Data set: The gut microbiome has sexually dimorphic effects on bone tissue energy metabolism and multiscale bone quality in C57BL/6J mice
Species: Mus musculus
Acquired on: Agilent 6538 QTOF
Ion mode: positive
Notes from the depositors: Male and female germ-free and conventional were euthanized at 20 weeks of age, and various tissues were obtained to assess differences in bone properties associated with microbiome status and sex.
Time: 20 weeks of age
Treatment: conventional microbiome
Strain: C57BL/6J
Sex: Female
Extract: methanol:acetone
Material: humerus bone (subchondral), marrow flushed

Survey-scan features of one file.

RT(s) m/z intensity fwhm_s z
127 130.155 1.1e4 67 -
127 473.193 9.4e3 18 -
128 258.275 4.6e4 40 -
128 231.249 1.8e4 38 -
128 242.277 9.5e3 29 -
128 425.009 7.9e3 11 -
130 158.959 2.8e4 48 -
130 328.230 2.6e4 14 -
130 597.302 1.1e4 12 -
130 702.850 1.0e4 11 -
131 451.212 2.4e4 22 -
131 283.172 1.7e4 14 -
131 420.875 6.6e3 12 -
133 889.538 2.7e5 14 1
133 230.245 1.2e5 37 -
133 884.587 2.7e4 26 1
133 451.205 2.6e4 22 -
133 430.908 1.9e4 22 -
133 362.924 1.5e4 25 -
133 217.103 1.3e4 19 -
133 294.932 9.5e3 26 -
133 286.305 9.1e3 41 -
133 634.865 9.0e3 16 -
133 838.824 8.1e3 12 -
134 456.264 1.8e5 12 2
134 226.948 9.4e4 30 -
134 216.918 1.8e4 30 -
134 498.891 1.2e4 20 -
134 453.786 1.2e4 11 -
134 321.123 6.4e3 10 -
135 305.154 1.2e6 14 1
135 203.046 2.0e4 16 -
135 104.990 1.8e4 15 -
135 454.283 1.3e4 7 -
135 566.880 1.1e4 19 -
135 770.841 8.3e3 15 -
137 517.218 1.2e4 11 -
137 259.276 9.2e3 37 -
137 841.536 9.2e3 5 -
137 529.294 9.1e3 15 -
